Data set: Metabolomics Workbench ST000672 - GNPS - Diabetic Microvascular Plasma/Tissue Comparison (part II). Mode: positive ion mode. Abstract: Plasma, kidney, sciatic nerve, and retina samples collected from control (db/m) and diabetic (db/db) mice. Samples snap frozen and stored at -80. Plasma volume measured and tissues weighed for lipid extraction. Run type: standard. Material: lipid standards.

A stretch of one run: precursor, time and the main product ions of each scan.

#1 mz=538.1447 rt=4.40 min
191.000:4.3|207.033:50.2|209.014:2.8|223.064:94.4|225.047:2.9|265.019:4.8|281.051:100.0|297.081:11.8|299.061:12.0|503.103:6.8|503.126:2.3|521.119:40.9|538.143:40.7

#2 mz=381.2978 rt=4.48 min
88.114:3.9|102.129:7.5|103.127:2.5|103.134:2.4|133.087:2.0|154.935:7.6|156.943:4.6|156.969:1.7|172.943:25.6|172.975:1.8|190.948:5.1|196.121:2.4|200.969:9.9|214.956:7.3|214.990:11.0|216.940:8.7|216.958:2.2|218.930:2.7|232.999:3.7|237.142:2.1|240.985:2.2|258.949:6.0|259.957:4.5|260.911:2.2|260.928:2.8|260.959:22.5|276.991:3.9|277.015:3.9|279.096:1.9|280.090:2.9|280.098:3.9|320.983:3.7|321.007:11.6|321.205:3.3|322.983:1.7|381.296:100.0

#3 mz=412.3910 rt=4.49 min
55.058:3.6|74.096:2.0|83.084:8.0|86.107:2.9|87.046:2.7|88.114:50.3|89.115:2.6|100.113:100.0|102.128:4.7|171.115:3.0|208.171:5.9|247.932:3.1|301.143:5.4|325.238:5.6|325.292:29.7|346.318:5.8|348.336:2.9|352.146:4.4|376.294:7.5|376.302:4.5|377.229:4.5|377.309:6.0|377.336:4.9|395.192:4.6|395.261:3.9|395.279:8.9|395.314:6.2|395.387:8.5|395.403:4.6|412.390:42.6

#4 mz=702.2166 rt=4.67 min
73.049:1.2|147.065:1.6|149.045:1.4|207.032:5.4|223.064:12.5|266.998:12.3|281.051:18.1|297.083:9.6|315.094:2.6|324.989:1.2|341.018:28.7|355.070:59.2|371.101:53.8|415.035:1.6|429.089:39.9|445.120:37.3|463.134:1.9|503.110:1.9|519.137:3.2|651.147:2.0|667.174:12.2|685.186:2.3|702.213:100.0

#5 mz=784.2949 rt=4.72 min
83.088:0.9|100.113:13.6|135.064:3.4|197.081:1.2|209.083:0.6|460.953:8.7|522.968:6.5|599.034:2.6|611.039:30.0|673.035:1.1|673.059:1.9|677.086:1.5|689.076:2.8|724.140:1.4|749.106:0.6|749.261:0.9|784.293:100.0

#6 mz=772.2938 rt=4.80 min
88.079:2.3|88.113:32.6|184.069:1.6|355.069:1.1|381.333:4.1|397.221:1.8|413.277:1.2|414.266:8.0|429.101:2.5|516.541:2.1|547.258:1.4|649.276:1.5|651.940:1.5|665.881:3.1|668.210:1.6|737.189:4.1|737.224:1.6|754.727:0.8|755.264:5.8|755.546:5.0|772.293:100.0

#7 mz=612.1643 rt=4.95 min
147.066:3.7|207.035:18.6|223.062:25.4|266.997:17.4|281.051:92.2|297.081:26.9|299.064:6.9|355.068:100.0|371.066:3.6|371.097:45.9|400.982:3.7|428.973:2.6|429.786:3.8|457.024:5.3|487.055:16.3|533.901:4.3|551.914:2.9|595.130:13.5|595.146:26.0|612.167:94.7

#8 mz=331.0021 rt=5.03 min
80.975:4.9|88.113:22.0|91.056:19.7|92.058:19.8|98.984:75.2|107.968:2.0|149.025:39.0|150.027:25.8|166.966:2.0|174.992:29.4|176.990:36.3|183.089:4.2|194.909:2.2|205.078:15.6|205.092:4.5|206.093:20.1|211.065:10.2|226.922:4.7|249.000:4.9|252.995:44.0|254.981:5.0|254.996:12.5|270.861:3.8|270.881:2.6|270.912:10.3|271.948:3.9|314.152:85.0|314.226:5.5|314.269:5.5|331.001:100.0

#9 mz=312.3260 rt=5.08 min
57.072:2.6|70.066:1.1|85.030:1.1|88.114:3.9|89.061:0.9|100.113:1.2|101.025:1.0|102.091:0.7|119.087:1.0|121.064:2.2|126.059:0.7|133.102:1.1|139.114:1.5|161.094:2.5|165.055:1.7|165.091:1.3|175.110:2.7|179.114:0.8|183.102:13.9|193.125:3.4|195.175:0.9|211.108:2.2|211.148:0.9|221.117:11.3|239.126:4.8|249.186:1.0|267.201:0.7|277.175:1.4|277.206:2.1|295.190:33.4|295.264:0.9|312.326:100.0

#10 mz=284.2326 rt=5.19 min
73.030:6.0|84.083:5.9|88.114:100.0|98.981:5.9|100.043:5.4|100.111:4.9|102.968:10.1|108.079:9.0|114.960:9.3|125.107:5.4|127.085:4.6|133.084:16.2|143.160:12.3|152.057:5.3|155.083:13.4|159.146:6.8|163.988:7.6|180.030:7.2|183.085:4.4|183.147:12.8|185.169:4.4|197.131:6.1|199.173:14.8|199.190:7.2|201.161:22.2|224.143:13.7|225.163:13.0|228.088:4.9|239.149:63.4|242.151:15.1|249.144:6.0|249.181:12.3|267.145:45.0|267.170:8.8|267.190:17.6|284.234:64.1

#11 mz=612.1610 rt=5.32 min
207.033:16.3|223.064:28.1|265.018:2.8|266.999:8.4|281.052:100.0|297.083:51.6|299.060:8.4|355.070:92.5|371.102:7.1|373.080:7.6|595.140:23.0|612.164:86.4

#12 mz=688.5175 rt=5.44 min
89.062:2.4|133.086:5.1|270.313:16.4|503.296:22.8|688.517:100.0

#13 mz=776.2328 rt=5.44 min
147.063:1.3|149.044:0.9|207.033:1.7|221.082:1.3|223.064:5.8|223.084:0.9|267.000:6.6|281.051:17.6|297.085:4.9|315.092:1.1|341.018:16.8|355.070:38.6|371.100:38.2|389.108:2.6|415.042:3.2|429.086:22.6|445.123:21.7|503.108:12.0|519.144:4.2|725.174:1.1|741.193:15.6|776.229:100.0

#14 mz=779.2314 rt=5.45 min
225.061:2.0|266.999:3.4|268.999:3.9|281.052:7.0|282.055:5.8|283.045:3.3|284.053:1.9|341.019:3.9|342.021:4.7|343.020:3.3|344.013:2.7|355.072:8.6|356.070:10.5|357.066:10.3|358.069:9.2|371.095:6.4|372.104:12.4|373.097:11.0|374.097:7.6|429.082:3.1|430.092:4.7|431.083:6.5|432.085:6.0|445.112:4.3|446.119:6.1|447.118:5.7|448.113:4.8|448.137:2.6|504.110:2.3|505.104:3.5|506.110:5.8|520.127:2.7|521.152:2.9|744.170:4.0|744.200:9.0|779.224:100.0

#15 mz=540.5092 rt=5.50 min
59.061:15.8|59.082:4.1|88.111:13.4|97.065:2.6|100.112:1.3|133.083:6.1|179.070:5.3|191.102:5.5|195.126:3.7|270.312:20.7|327.205:42.5|379.170:7.7|453.270:8.5|453.280:14.1|479.974:11.6|480.251:8.7|523.319:9.1|523.393:10.6|523.420:15.1|540.508:100.0

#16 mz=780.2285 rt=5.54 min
223.064:2.3|225.060:1.8|266.999:2.1|268.995:2.6|281.051:4.2|282.048:3.2|283.051:5.3|284.052:2.2|297.084:1.7|299.083:3.3|343.019:5.4|344.021:2.2|355.068:5.4|356.072:6.0|357.067:13.2|358.067:5.2|359.066:5.0|371.101:5.1|372.103:6.4|373.099:12.7|374.104:6.0|375.099:4.6|430.092:2.2|431.088:7.6|432.090:3.2|433.083:4.1|446.123:2.4|447.121:7.4|448.121:4.7|449.118:5.5|505.103:4.2|506.090:1.7|506.115:3.5|507.106:4.8|745.189:14.7|780.227:100.0

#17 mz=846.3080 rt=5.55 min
88.113:100.0|88.122:17.7|266.022:8.6|522.974:16.0|581.525:4.2|661.620:31.6|664.737:4.5|673.041:36.4|726.223:4.7|792.687:19.8

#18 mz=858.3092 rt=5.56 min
83.085:0.7|88.111:0.7|100.113:10.4|102.129:0.5|147.065:0.7|197.076:1.3|209.082:1.4|522.979:1.6|534.965:7.5|534.989:3.9|596.976:5.2|596.999:0.9|673.062:2.9|685.038:1.3|685.072:15.3|751.087:1.5|765.409:1.5|798.180:1.0|798.792:0.5|858.313:100.0

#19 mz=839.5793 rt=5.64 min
449.358:7.9|579.533:100.0|822.545:10.7|839.576:21.9

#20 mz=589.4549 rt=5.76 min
59.063:11.2|88.110:0.8|199.132:1.0|313.228:1.2|313.243:0.9|314.242:3.7|380.873:0.9|413.269:5.7|413.286:2.3|442.320:1.0|469.162:0.7|506.314:0.8|529.265:0.5|529.287:1.3|529.327:0.5|531.414:1.1|554.344:0.5|554.467:0.5|572.441:1.6|589.462:100.0

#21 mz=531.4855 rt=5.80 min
71.088:0.8|73.031:0.6|85.103:0.6|105.001:3.5|111.116:0.6|123.117:2.4|167.176:0.8|273.189:2.2|291.196:0.9|291.211:1.1|345.207:4.2|392.348:4.3|430.403:0.5|448.285:0.7|449.381:0.5|458.396:23.0|471.198:0.6|513.383:0.8|531.487:100.0

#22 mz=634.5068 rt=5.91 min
71.091:0.9|88.114:32.0|100.108:3.2|214.133:4.7|244.188:3.4|413.258:6.5|429.253:4.4|510.784:4.8|617.429:28.0|634.516:100.0

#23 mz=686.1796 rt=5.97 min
73.046:2.8|207.029:12.6|223.063:15.2|265.014:2.6|266.998:15.5|281.050:27.5|297.086:5.6|341.018:9.0|355.069:98.8|357.062:3.1|371.100:54.9|373.083:2.6|415.037:3.3|429.090:19.9|431.085:6.9|579.080:2.9|625.974:8.1|651.515:4.2|669.152:5.3|686.188:100.0

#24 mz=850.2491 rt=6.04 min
207.034:1.7|221.082:1.1|223.063:3.4|266.998:4.9|281.051:10.3|297.082:3.2|341.018:10.3|355.071:39.7|371.101:27.0|415.035:1.6|429.089:14.5|445.120:16.5|503.110:5.6|519.140:2.9|577.129:2.4|593.157:0.9|790.497:13.2|815.216:14.0|850.251:100.0

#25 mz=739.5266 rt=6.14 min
556.507:61.3|680.499:100.0

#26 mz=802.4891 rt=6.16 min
223.971:4.4|445.203:17.5|532.234:20.1|579.546:1.9|668.157:1.6|715.463:49.6|802.494:100.0

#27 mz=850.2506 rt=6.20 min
100.114:1.7|207.033:1.5|221.084:1.5|223.064:3.8|267.000:5.0|281.052:10.1|297.083:3.2|341.019:11.3|355.071:42.7|371.102:30.3|415.036:1.7|429.091:15.5|445.120:18.3|463.133:1.0|503.109:5.9|519.141:3.3|577.129:2.7|579.536:15.3|789.500:1.1|790.498:10.8|815.213:15.0|850.252:100.0

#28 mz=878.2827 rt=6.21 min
59.065:0.6|100.119:1.9|159.122:1.9|177.125:1.5|298.972:3.3|355.075:2.9|371.106:3.7|547.200:3.6|547.226:1.8|548.200:1.8|548.245:8.1|579.545:9.2|580.537:13.9|730.409:1.0|731.396:2.1|731.415:1.0|739.587:5.2|789.496:14.0|801.461:7.6|817.437:3.3|818.465:23.6|818.509:3.3|818.529:8.8|818.547:11.0|818.581:5.5|836.488:3.3|861.478:24.8|878.282:100.0

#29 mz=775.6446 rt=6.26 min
184.073:24.2|717.590:100.0|775.640:14.5

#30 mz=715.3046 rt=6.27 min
324.323:17.0|325.198:17.1|680.534:49.4|698.564:100.0

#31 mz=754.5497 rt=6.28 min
100.118:1.5|255.264:3.1|355.065:1.9|414.263:4.0|534.525:4.0|579.501:2.4|579.531:28.1|579.548:12.1|580.513:5.9|580.534:35.3|581.538:15.7|581.568:4.7|582.540:34.7|719.316:4.0|736.564:1.3|754.543:100.0

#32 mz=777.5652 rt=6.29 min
184.074:20.2|185.076:5.7|556.517:2.1|680.500:7.5|718.596:14.8|719.598:100.0|739.576:9.6|740.576:3.6|747.553:7.2|748.061:3.9|777.572:26.2

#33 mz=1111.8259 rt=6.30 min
184.074:27.0|556.496:2.2|680.488:3.6|681.499:2.4|699.589:3.6|717.588:96.6|718.587:25.9|718.623:13.2|719.635:9.9|739.542:4.4|739.572:52.8|740.570:21.9|740.593:2.5|741.594:3.8|755.538:3.8|909.483:6.9|909.548:18.4|909.602:5.5|1111.828:100.0

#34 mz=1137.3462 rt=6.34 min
556.504:3.5|557.501:1.3|680.500:12.0|681.494:2.1|717.587:5.7|718.595:3.6|739.573:66.1|740.578:18.3|741.586:4.1|818.538:5.8|1106.345:3.4|1137.338:100.0

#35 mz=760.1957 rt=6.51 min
184.076:4.5|207.033:3.1|223.065:5.3|266.997:7.1|281.053:8.0|281.067:2.3|341.019:9.7|342.010:1.7|355.069:32.6|371.099:37.2|373.085:1.8|400.973:1.9|429.072:3.2|429.089:11.7|445.118:12.7|503.111:2.4|505.098:3.8|516.505:1.8|534.523:1.6|577.684:1.5|579.115:2.2|579.530:25.5|580.530:5.6|580.549:2.6|581.405:1.5|596.110:1.5|670.442:2.0|679.904:2.8|697.110:1.6|699.889:2.0|700.479:1.6|715.444:3.7|716.090:1.7|729.213:1.7|757.624:1.7|760.204:100.0

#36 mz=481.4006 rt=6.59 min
88.113:38.9|89.116:24.1|90.116:9.1|132.141:16.3|256.998:4.0|257.007:10.1|481.397:100.0

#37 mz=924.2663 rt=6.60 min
207.033:0.6|221.086:1.3|223.065:1.4|266.996:2.3|281.051:5.5|297.082:1.9|341.019:8.6|355.070:21.7|371.100:20.6|429.090:18.2|445.121:12.3|503.111:2.3|519.135:3.3|577.133:0.9|873.196:0.6|889.236:9.3|921.303:0.8|924.267:100.0

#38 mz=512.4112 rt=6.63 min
88.108:0.6|88.114:1.6|89.061:4.0|100.117:0.8|133.086:11.0|177.110:3.7|177.117:1.3|239.154:1.2|265.168:0.6|283.179:2.4|327.203:29.8|351.137:1.4|495.386:0.9|495.399:3.8|512.418:100.0

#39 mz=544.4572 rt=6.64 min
81.071:2.7|127.118:5.8|135.083:9.0|153.062:3.7|154.119:7.3|155.144:7.1|167.996:2.9|173.103:7.8|207.992:8.5|226.001:2.2|227.002:11.1|227.085:3.3|237.033:3.4|299.232:15.7|327.250:19.4|327.264:3.7|355.283:100.0|383.318:81.4|411.344:19.1|413.256:7.9|413.279:4.9|439.383:4.7|509.339:35.0|509.470:5.0

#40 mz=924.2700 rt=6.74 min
207.031:1.0|221.085:1.4|223.063:2.2|266.999:3.8|281.050:7.6|297.081:2.0|341.018:11.6|355.070:31.5|371.101:27.8|415.035:1.5|429.088:26.1|445.120:17.1|503.108:3.8|519.138:3.7|577.125:0.8|593.153:0.6|651.147:1.5|667.181:0.7|873.201:0.8|889.231:16.5|924.270:100.0
